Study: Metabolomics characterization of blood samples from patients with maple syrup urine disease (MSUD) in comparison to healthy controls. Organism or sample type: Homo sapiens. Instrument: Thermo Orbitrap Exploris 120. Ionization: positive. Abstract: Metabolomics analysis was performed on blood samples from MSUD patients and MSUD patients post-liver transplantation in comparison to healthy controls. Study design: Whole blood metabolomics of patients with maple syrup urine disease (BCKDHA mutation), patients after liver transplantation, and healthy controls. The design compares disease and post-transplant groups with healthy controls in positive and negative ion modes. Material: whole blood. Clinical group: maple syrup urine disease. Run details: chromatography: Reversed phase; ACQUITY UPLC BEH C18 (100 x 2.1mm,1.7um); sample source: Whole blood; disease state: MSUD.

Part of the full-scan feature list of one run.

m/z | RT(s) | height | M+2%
210.0608 | 54 | 2.1e5 | -
134.0449 | 54 | 2.0e5 | -
482.0483 | 54 | 1.8e5 | -
230.9825 | 54 | 1.6e5 | -
405.0098 | 54 | 1.5e5 | -
138.0521 | 54 | 1.4e5 | -
159.0278 | 55 | 1.2e6 | -
175.0017 | 55 | 1.2e6 | -
556.1380 | 55 | 9.1e5 | -
295.0661 | 55 | 5.8e5 | -
184.9855 | 55 | 4.7e5 | -
187.1077 | 55 | 3.8e5 | -
435.1181 | 55 | 2.6e5 | -
408.1072 | 55 | 2.2e5 | -
416.2139 | 55 | 2.2e5 | -
160.1332 | 55 | 2.1e5 | -
172.1332 | 55 | 1.4e5 | -
208.6106 | 55 | 9.6e5 | -
166.0533 | 55 | 5.9e5 | -
279.5704 | 55 | 3.7e5 | -
226.0711 | 55 | 1.9e5 | -
238.0711 | 55 | 4.4e5 | -
266.0883 | 55 | 2.7e5 | -
159.1128 | 55 | 2.1e5 | -
245.1132 | 55 | 1.5e5 | -
638.1820 | 55 | 1.4e5 | -
300.1209 | 55 | 1.3e5 | -
195.0470 | 55 | 1.2e5 | -
99.5124 | 56 | 1.2e6 | -
378.1147 | 56 | 4.9e5 | -
256.0817 | 56 | 4.5e5 | -
217.1183 | 56 | 4.2e5 | -
597.2186 | 56 | 3.7e5 | -
227.1027 | 56 | 2.5e5 | -
328.0905 | 56 | 1.4e5 | -
470.1440 | 56 | 1.3e6 | -
216.0503 | 56 | 2.8e5 | -
312.1164 | 56 | 2.1e5 | -
342.6016 | 56 | 2.0e5 | -
190.0822 | 56 | 1.6e5 | -
314.0846 | 56 | 7.4e5 | -
134.5340 | 56 | 4.3e5 | -
246.9773 | 56 | 3.1e5 | -
229.9747 | 56 | 2.2e5 | -
232.0128 | 56 | 2.1e5 | -
291.1321 | 56 | 1.8e5 | -
161.0921 | 56 | 1.6e5 | -
293.0868 | 56 | 1.6e5 | -
258.1086 | 56 | 1.4e5 | -
178.5419 | 56 | 1.4e5 | -
478.0971 | 56 | 1.4e5 | -
90.5260 | 56 | 1.6e6 | -
84.0445 | 56 | 9.2e5 | -
379.1282 | 56 | 7.9e5 | -
152.0318 | 56 | 4.7e5 | -
330.0586 | 56 | 4.5e5 | -
475.0521 | 56 | 3.8e5 | -
143.5392 | 56 | 2.3e5 | -
274.9721 | 56 | 1.6e5 | -
396.0089 | 56 | 1.5e5 | -
243.1617 | 56 | 1.3e5 | -
162.0584 | 57 | 3.4e5 | -
231.9751 | 57 | 2.2e5 | -
360.1402 | 57 | 1.9e5 | -
114.0551 | 57 | 1.8e5 | -
459.6173 | 57 | 1.6e5 | -
158.0924 | 57 | 1.4e5 | -
126.5452 | 57 | 1.3e5 | -
255.0289 | 57 | 1.2e5 | -
148.0968 | 57 | 1.4e6 | -
258.1197 | 57 | 4.0e5 | -
242.1519 | 57 | 1.7e5 | -
280.9381 | 57 | 1.4e5 | -
310.1398 | 57 | 1.3e5 | -
322.9928 | 57 | 1.1e6 | -
162.0761 | 57 | 4.6e5 | -
293.0878 | 57 | 1.9e5 | -
132.0656 | 57 | 1.8e5 | -
578.9253 | 57 | 1.4e5 | -
109.0286 | 57 | 1.3e5 | -
425.2146 | 57 | 1.3e5 | -
73.0284 | 57 | 1.5e6 | -
410.1228 | 57 | 1.8e5 | -
332.0571 | 57 | 1.8e5 | -
332.1451 | 57 | 1.6e5 | -
184.0580 | 57 | 1.2e5 | -
341.0034 | 58 | 6.4e5 | -
297.1081 | 58 | 3.9e5 | -
306.7472 | 58 | 1.8e5 | -
293.1065 | 58 | 1.6e5 | -
385.1289 | 58 | 1.2e6 | 4
170.0653 | 58 | 9.6e5 | -
351.0587 | 58 | 6.1e5 | -
233.1132 | 58 | 3.1e5 | -
362.0862 | 58 | 1.3e5 | -
201.0655 | 58 | 1.2e5 | -
288.9485 | 58 | 1.6e5 | -
381.9861 | 58 | 1.4e5 | -
74.0964 | 59 | 1.0e6 | -
181.0356 | 59 | 1.7e5 | -
